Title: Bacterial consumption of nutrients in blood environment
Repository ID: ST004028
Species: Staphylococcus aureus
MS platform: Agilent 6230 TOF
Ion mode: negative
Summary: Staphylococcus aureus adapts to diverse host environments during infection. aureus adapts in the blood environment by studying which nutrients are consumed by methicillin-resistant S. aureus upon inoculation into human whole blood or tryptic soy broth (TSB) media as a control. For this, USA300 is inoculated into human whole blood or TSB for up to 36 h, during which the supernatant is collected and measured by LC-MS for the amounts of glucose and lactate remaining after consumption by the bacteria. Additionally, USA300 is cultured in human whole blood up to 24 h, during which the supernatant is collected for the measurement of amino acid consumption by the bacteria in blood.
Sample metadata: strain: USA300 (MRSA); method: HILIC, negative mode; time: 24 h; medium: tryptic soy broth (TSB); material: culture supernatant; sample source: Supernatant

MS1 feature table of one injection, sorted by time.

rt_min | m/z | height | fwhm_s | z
3.84 | 157.010 | 7.1e3 | 97 | -
3.84 | 248.042 | 6.6e3 | 14 | -
3.84 | 670.301 | 6.4e3 | 27 | -
3.84 | 269.125 | 6.4e3 | 14 | -
3.86 | 325.115 | 2.5e4 | 28 | -
3.86 | 329.149 | 2.2e4 | 6 | -
3.86 | 322.123 | 1.6e4 | 19 | -
3.86 | 300.051 | 9.4e3 | 11 | -
3.86 | 326.113 | 8.7e3 | 13 | -
3.86 | 460.173 | 7.8e3 | 36 | -
3.86 | 604.273 | 6.6e3 | 8 | -
3.87 | 289.136 | 2.4e4 | 19 | -
3.87 | 321.082 | 2.3e4 | 9 | -
3.87 | 450.142 | 2.0e4 | 47 | -
3.87 | 445.192 | 1.5e4 | 22 | -
3.87 | 374.180 | 1.1e4 | 13 | -
3.87 | 275.088 | 1.1e4 | 7 | -
3.87 | 466.156 | 1.0e4 | 25 | -
3.87 | 472.240 | 7.5e3 | 8 | -
3.87 | 626.282 | 7.4e3 | 14 | -
3.87 | 294.093 | 6.1e3 | 9 | -
3.87 | 517.221 | 6.0e3 | 24 | -
3.87 | 222.914 | 5.4e3 | 55 | -
3.87 | 625.310 | 5.3e3 | 18 | -
3.89 | 419.200 | 1.1e4 | 19 | -
3.89 | 724.374 | 9.9e3 | 30 | -
3.89 | 373.121 | 9.1e3 | 10 | -
3.89 | 378.918 | 7.6e3 | 149 | -
3.89 | 335.149 | 7.2e3 | 24 | -
3.89 | 340.108 | 6.6e3 | 16 | -
3.89 | 592.262 | 6.6e3 | 19 | -
3.91 | 299.076 | 7.8e3 | 11 | -
3.91 | 711.255 | 7.0e3 | 16 | -
3.91 | 639.171 | 6.8e3 | 21 | -
3.91 | 985.445 | 6.6e3 | 14 | -
3.91 | 397.159 | 6.6e3 | 7 | -
3.91 | 659.229 | 6.1e3 | 21 | -
3.91 | 522.318 | 6.1e3 | 43 | -
3.91 | 491.237 | 6.1e3 | 17 | -
3.91 | 649.200 | 6.1e3 | 17 | -
3.91 | 515.224 | 6.0e3 | 14 | -
3.91 | 498.314 | 5.6e3 | 28 | -
3.92 | 464.156 | 2.3e4 | 34 | -
3.92 | 572.500 | 1.8e4 | 70 | -
3.92 | 392.175 | 1.5e4 | 26 | -
3.92 | 374.185 | 1.2e4 | 15 | -
3.92 | 247.091 | 1.2e4 | 9 | -
3.92 | 422.190 | 1.2e4 | 36 | -
3.92 | 273.140 | 1.1e4 | 6 | -
3.92 | 362.112 | 9.5e3 | 14 | -
3.92 | 600.530 | 9.2e3 | 62 | -
3.92 | 443.227 | 8.9e3 | 5 | -
3.92 | 395.167 | 8.3e3 | 8 | -
3.92 | 483.195 | 8.2e3 | 10 | -
3.92 | 236.089 | 8.0e3 | 16 | -
3.92 | 269.128 | 6.9e3 | 12 | -
3.92 | 347.120 | 6.1e3 | 9 | -
3.94 | 426.180 | 1.6e4 | 28 | -
3.94 | 487.219 | 8.2e3 | 20 | -
3.94 | 483.187 | 8.1e3 | 6 | -
3.94 | 328.158 | 7.8e3 | 5 | -
3.94 | 290.118 | 6.7e3 | 6 | -
3.94 | 439.169 | 5.7e3 | 10 | -
3.94 | 542.318 | 5.7e3 | 6 | -
3.96 | 497.298 | 1.3e4 | 80 | -
3.96 | 351.178 | 9.5e3 | 8 | -
3.96 | 405.116 | 8.6e3 | 12 | -
3.96 | 243.060 | 7.8e3 | 13 | -
3.96 | 459.215 | 6.1e3 | 14 | -
3.97 | 404.108 | 4.3e4 | 56 | -
3.97 | 334.151 | 2.5e4 | 46 | -
3.97 | 422.128 | 1.4e4 | 34 | -
3.97 | 266.121 | 1.1e4 | 8 | -
3.97 | 288.064 | 9.6e3 | 9 | -
3.97 | 311.101 | 8.4e3 | 7 | -
3.97 | 272.070 | 6.9e3 | 11 | -
3.99 | 261.046 | 2.3e4 | 6 | -
3.99 | 261.086 | 1.5e4 | 8 | -
3.99 | 496.292 | 1.0e4 | 11 | -
3.99 | 354.127 | 7.8e3 | 19 | -
3.99 | 626.547 | 6.0e3 | 38 | -
3.99 | 438.190 | 5.6e3 | 9 | -
4.02 | 499.186 | 3.5e4 | 8 | 1
4.02 | 495.300 | 2.8e4 | 83 | -
4.02 | 403.177 | 9.9e3 | 11 | -
4.02 | 251.100 | 8.7e3 | 13 | -
4.02 | 486.235 | 8.1e3 | 4 | -
4.02 | 514.241 | 7.4e3 | 31 | -
4.02 | 291.097 | 6.5e3 | 10 | -
4.02 | 232.943 | 6.5e3 | 54 | -
4.02 | 503.245 | 6.4e3 | 9 | -
4.02 | 466.249 | 6.2e3 | 14 | -
4.02 | 133.010 | 6.1e3 | 28 | -
4.02 | 235.091 | 5.9e3 | 41 | -
4.02 | 749.382 | 5.3e3 | 15 | -
4.04 | 468.212 | 1.1e4 | 52 | -
4.04 | 542.283 | 6.1e3 | 5 | -
4.05 | 165.021 | 2.8e4 | 87 | -
4.05 | 573.495 | 1.8e4 | 65 | 1
4.05 | 384.153 | 1.5e4 | 43 | -
4.05 | 476.263 | 9.7e3 | 8 | -
4.05 | 521.191 | 9.3e3 | 7 | -
4.05 | 345.087 | 6.7e3 | 9 | -
4.05 | 212.049 | 5.7e3 | 9 | -
4.07 | 305.084 | 2.8e4 | 13 | -
4.07 | 287.116 | 2.3e4 | 5 | 1
4.07 | 238.087 | 1.6e4 | 44 | -
4.07 | 307.092 | 1.3e4 | 13 | -
4.07 | 773.244 | 1.2e4 | 19 | 1
4.07 | 403.171 | 1.0e4 | 12 | -
4.07 | 236.078 | 6.8e3 | 14 | -
4.07 | 606.302 | 6.7e3 | 8 | -
4.07 | 795.223 | 6.4e3 | 9 | -
4.09 | 475.154 | 2.8e4 | 22 | -
4.09 | 241.092 | 1.8e4 | 14 | -
4.09 | 343.123 | 1.4e4 | 13 | -
4.09 | 423.182 | 8.4e3 | 4 | -
4.09 | 502.244 | 7.9e3 | 22 | -
4.09 | 508.239 | 6.7e3 | 25 | -
4.09 | 651.210 | 6.1e3 | 52 | -
4.09 | 268.105 | 6.0e3 | 6 | -
4.10 | 355.090 | 3.8e4 | 13 | -
4.10 | 337.156 | 2.4e4 | 21 | -
4.10 | 427.215 | 1.2e4 | 6 | -
4.10 | 104.953 | 7.0e3 | 81 | -
4.10 | 210.070 | 5.9e3 | 10 | -
4.12 | 329.149 | 3.1e4 | 24 | -
4.12 | 303.151 | 1.7e4 | 5 | -
4.12 | 436.233 | 1.6e4 | 26 | -
4.12 | 452.142 | 1.1e4 | 27 | -
4.12 | 393.108 | 1.0e4 | 11 | -
4.12 | 292.133 | 8.9e3 | 8 | -
4.12 | 536.274 | 8.5e3 | 19 | -
4.12 | 103.002 | 8.5e3 | 65 | -
4.12 | 319.115 | 8.0e3 | 11 | -
4.12 | 182.035 | 7.8e3 | 15 | -
4.12 | 154.035 | 6.0e3 | 48 | -
4.12 | 782.896 | 5.9e3 | 8 | 2
4.12 | 318.112 | 5.7e3 | 15 | -
4.14 | 471.274 | 2.8e4 | 50 | -
4.14 | 229.150 | 2.0e4 | 42 | -
4.14 | 315.149 | 1.7e4 | 29 | -
4.14 | 421.191 | 1.4e4 | 4 | -
4.14 | 311.164 | 1.0e4 | 129 | -
4.14 | 514.250 | 7.0e3 | 6 | -
4.14 | 600.277 | 5.3e3 | 12 | -
4.15 | 488.237 | 4.0e4 | 24 | -
4.15 | 509.247 | 2.0e4 | 50 | -
4.15 | 261.086 | 1.9e4 | 10 | -
4.15 | 102.956 | 1.7e4 | 93 | -
4.15 | 511.130 | 1.4e4 | 17 | -
4.15 | 511.290 | 1.4e4 | 44 | -
4.15 | 493.243 | 1.2e4 | 20 | -
4.15 | 175.007 | 1.1e4 | 21 | -
4.15 | 476.159 | 9.2e3 | 22 | -
4.15 | 583.221 | 8.1e3 | 9 | -
4.15 | 436.131 | 6.3e3 | 9 | -
4.15 | 211.029 | 6.3e3 | 16 | -
4.17 | 410.184 | 3.6e4 | 43 | -
4.17 | 388.201 | 2.5e4 | 52 | -
4.17 | 586.290 | 2.4e4 | 30 | -
4.17 | 390.142 | 2.2e4 | 24 | -
4.17 | 417.124 | 1.5e4 | 18 | -
4.17 | 360.176 | 1.4e4 | 17 | -
4.17 | 402.218 | 1.4e4 | 23 | -
4.17 | 263.098 | 1.3e4 | 4 | -
4.17 | 197.997 | 1.1e4 | 13 | -
4.17 | 325.180 | 1.1e4 | 93 | -
4.17 | 483.200 | 1.1e4 | 8 | -
4.17 | 508.232 | 7.9e3 | 17 | -
4.17 | 601.527 | 7.6e3 | 59 | -
4.17 | 347.139 | 7.2e3 | 5 | -
4.17 | 632.365 | 7.2e3 | 4 | -
4.17 | 361.150 | 6.8e3 | 14 | -
4.17 | 694.274 | 6.6e3 | 49 | -
4.17 | 611.295 | 5.6e3 | 10 | -
4.19 | 571.496 | 4.2e4 | 73 | -
4.19 | 173.012 | 2.6e4 | 21 | -
4.19 | 863.434 | 1.4e4 | 32 | 1
4.19 | 266.119 | 1.4e4 | 7 | -
4.19 | 587.281 | 1.1e4 | 25 | -
4.19 | 300.041 | 1.1e4 | 14 | -
4.19 | 472.278 | 8.2e3 | 21 | -
4.19 | 498.298 | 7.6e3 | 10 | -
4.19 | 559.234 | 7.1e3 | 17 | -
4.19 | 608.296 | 6.3e3 | 20 | -
4.19 | 272.073 | 6.2e3 | 17 | -
4.19 | 147.028 | 6.0e3 | 20 | -
4.19 | 751.436 | 5.9e3 | 25 | -
4.19 | 162.022 | 5.5e3 | 6 | -
4.19 | 517.229 | 5.5e3 | 23 | -
4.20 | 449.249 | 4.2e4 | 43 | 1
4.20 | 210.959 | 3.3e4 | 15 | -
4.20 | 267.124 | 2.3e4 | 40 | -
4.20 | 507.246 | 2.0e4 | 54 | -
4.20 | 451.229 | 1.8e4 | 10 | -
4.20 | 164.070 | 1.7e4 | 32 | -
4.20 | 409.181 | 1.2e4 | 31 | -
4.20 | 459.230 | 1.1e4 | 24 | -
4.20 | 351.183 | 1.1e4 | 27 | -
